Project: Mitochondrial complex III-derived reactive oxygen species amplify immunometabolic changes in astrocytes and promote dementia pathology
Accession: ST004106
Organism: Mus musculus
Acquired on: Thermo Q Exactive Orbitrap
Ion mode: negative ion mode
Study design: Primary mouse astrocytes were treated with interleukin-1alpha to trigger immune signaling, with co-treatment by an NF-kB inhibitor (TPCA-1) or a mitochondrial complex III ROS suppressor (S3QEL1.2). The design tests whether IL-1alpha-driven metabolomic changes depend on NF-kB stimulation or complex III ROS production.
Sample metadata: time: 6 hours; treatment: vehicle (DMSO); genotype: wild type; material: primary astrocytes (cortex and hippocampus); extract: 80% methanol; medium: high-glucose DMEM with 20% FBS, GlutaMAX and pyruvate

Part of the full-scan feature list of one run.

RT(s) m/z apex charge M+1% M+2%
609 95.014 7.0e5 - - -
610 119.035 1.6e7 1 5 -
610 161.045 1.2e7 - - -
610 101.024 9.4e6 1 5 -
610 71.014 5.3e6 1 4 -
610 149.045 2.9e6 1 7 -
610 85.029 1.3e6 - - -
611 245.043 8.0e6 1 7 2
611 547.168 3.0e6 1 21 -
611 221.066 2.7e6 1 9 -
613 167.021 1.9e7 - - -
613 116.928 1.6e6 - - -
613 194.049 9.6e5 1 4 -
613 236.065 7.0e5 - - -
614 155.002 1.6e6 - - -
614 144.030 5.7e5 - - -
615 288.075 2.7e7 1 9 4
615 89.024 2.5e7 - - -
615 108.012 1.6e7 1 2 3
615 165.040 3.4e6 1 6 2
615 115.040 5.6e5 - - -
617 190.015 1.0e6 - - -
618 304.070 1.5e6 - - -
618 335.049 1.3e6 1 10 -
618 325.125 8.0e5 - - -
620 155.002 2.0e6 - - -
621 292.035 2.2e6 - - -
622 215.033 3.8e8 1 7 33
622 98.967 2.8e6 - - -
622 181.966 2.1e6 - - -
622 168.024 1.5e6 - - -
622 217.018 8.5e5 - - -
622 217.021 6.9e5 - - -
622 414.128 6.9e5 - - -
622 347.074 6.3e5 1 19 39
622 183.963 5.6e5 - - -
623 319.006 2.4e6 1 13 39
623 203.932 9.9e5 - - -
623 283.029 9.9e5 - - -
623 201.935 8.6e5 - - -
623 318.009 6.5e5 - - -
624 145.062 2.4e8 - - -
624 79.957 6.6e5 - - -
626 128.892 2.3e7 1 0 107
626 132.886 1.0e7 1 10 15
626 128.035 5.2e6 - - -
626 129.893 2.8e6 - - -
626 142.973 1.0e6 - - -
626 140.976 9.7e5 - - -
626 195.976 7.1e5 - - -
626 87.972 6.5e5 - - -
626 193.979 5.9e5 - - -
627 112.999 1.5e6 1 8 -
627 70.946 1.2e6 - - -
627 152.936 1.2e6 1 16 -
627 145.109 1.0e6 - - -
627 197.022 7.6e5 - - -
627 217.930 6.4e5 - - -
628 124.003 1.3e6 - - -
629 249.022 5.2e6 - - -
629 250.093 1.8e6 1 14 -
629 125.007 1.5e6 - - -
629 145.073 6.4e5 - - -
630 124.007 2.3e8 1 2 5
630 280.103 8.2e6 1 13 3
630 160.061 1.3e6 - - -
630 79.957 1.2e6 - - -
630 125.004 8.9e5 - - -
630 158.046 8.6e5 - - -
630 242.978 7.8e5 1 6 -
630 112.985 7.2e5 - - -
630 130.051 7.1e5 - - -
630 378.098 5.8e5 - - -
630 270.076 5.7e5 - - -
630 326.064 5.3e5 - - -
631 145.062 8.0e8 1 0 1
631 146.065 4.5e7 1 2 1
631 127.051 2.5e7 1 5 -
631 288.120 1.6e7 1 13 1
631 176.056 6.1e6 1 7 -
631 146.059 5.8e6 1 5 -
631 240.981 3.1e6 - - -
631 271.004 2.7e6 - - -
631 162.839 2.4e6 - - -
631 160.842 2.1e6 1 12 -
631 112.999 1.6e6 - - -
631 109.041 1.3e6 - - -
631 331.071 9.5e5 1 15 -
631 396.005 9.0e5 - - -
631 88.004 7.7e5 - - -
631 290.088 5.3e5 - - -
632 308.098 2.1e7 1 13 2
632 181.038 1.9e7 1 6 34
632 128.035 1.2e7 1 6 -
632 238.984 3.9e6 - - -
632 125.035 1.7e6 1 5 -
632 72.943 1.4e6 - - -
632 94.990 1.2e6 - - -
632 344.075 9.0e5 1 10 30
632 101.072 7.0e5 - - -
634 145.066 3.7e6 1 9 9
634 78.919 1.7e6 - - -
634 82.954 1.5e6 - - -
634 275.054 1.0e6 1 7 29
634 254.938 7.4e5 - - -
634 130.957 5.4e5 - - -
634 96.987 5.4e5 - - -
635 198.954 1.9e6 - - -
635 154.933 9.3e5 - - -
635 172.958 7.7e5 - - -
635 251.945 4.9e5 - - -
636 80.917 3.0e6 - - -
636 224.988 1.1e6 - - -
637 78.919 2.5e6 - - -
637 226.986 1.2e6 - - -
638 112.999 1.3e6 - - -
640 131.890 2.7e6 - - -
640 258.920 8.5e5 - - -
640 276.931 5.8e5 - - -
643 129.893 2.7e6 1 6 -
643 134.883 1.6e6 - - -
644 329.922 6.8e5 - - -
647 176.981 7.8e5 - - -
648 104.035 8.1e6 - - -
648 131.046 5.1e6 1 5 -
648 330.918 2.5e6 1 25 40
648 540.053 7.8e5 1 20 -
648 217.048 7.3e5 - - -
648 576.030 6.2e5 1 19 40
648 190.892 5.3e5 - - -
649 92.928 3.4e6 - - -
649 698.078 1.1e6 1 26 40
649 162.842 1.1e6 - - -
649 88.004 1.1e6 - - -
649 164.839 9.2e5 - - -
649 234.931 5.3e5 - - -
650 161.057 2.4e6 1 6 -
650 94.925 2.4e6 - - -
650 252.941 1.7e6 - - -
650 312.908 1.4e6 1 27 49
650 316.114 7.3e5 - - -
650 174.947 6.5e5 - - -
651 104.035 9.4e7 - - -
651 195.051 1.6e7 1 7 2
651 225.099 5.6e6 1 9 -
651 307.971 1.7e6 1 11 73
651 132.946 9.9e5 - - -
651 127.015 5.9e5 - - -
652 307.114 3.2e7 1 12 2
652 214.048 2.5e7 1 6 1
652 165.040 5.2e6 1 6 -
652 187.072 2.6e6 1 7 4
652 318.076 8.7e5 1 11 -
652 186.052 5.1e5 - - -
652 148.061 5.0e5 - - -
654 208.934 1.8e7 - - -
654 343.091 3.8e6 1 12 33
654 82.954 2.8e6 - - -
654 89.024 2.6e6 - - -
654 282.065 2.6e6 1 10 4
654 136.891 1.5e6 - - -
654 272.007 1.4e6 1 10 33
654 84.951 9.5e5 - - -
655 96.970 1.2e7 1 1 34
655 210.931 7.6e6 - - -
655 134.895 4.7e6 - - -
655 74.025 3.8e6 - - -
655 140.012 2.6e6 - - -
655 318.041 2.0e6 1 10 35
655 209.934 2.0e6 1 12 34
655 142.009 1.0e6 - - -
655 212.928 5.5e5 - - -
656 104.035 1.3e8 1 0 1
656 105.038 4.7e6 - - -
656 160.061 1.9e6 1 7 -
656 72.009 1.6e6 - - -
656 197.958 1.4e6 1 10 81
656 286.912 9.1e5 - - -
656 135.895 5.4e5 - - -
657 96.970 1.0e7 1 1 41
657 377.085 4.0e6 1 13 31
657 160.842 1.8e6 - - -
657 270.065 1.7e6 1 8 4
657 162.839 1.6e6 - - -
657 305.045 8.8e5 - - -
657 164.836 5.3e5 - - -
658 161.994 8.2e5 - - -
658 267.024 5.0e5 1 14 59
661 236.077 4.7e6 1 9 -
661 217.063 1.8e6 1 7 -
661 116.035 1.3e6 - - -
661 272.054 1.2e6 1 9 36
662 155.002 1.2e6 - - -
662 130.957 1.1e6 - - -
663 174.088 8.7e6 1 7 1
663 131.082 2.5e6 1 6 -
663 210.065 1.3e6 1 7 35
666 266.088 3.8e6 1 11 -
666 249.055 9.0e5 1 7 4
668 218.035 7.3e6 1 6 36
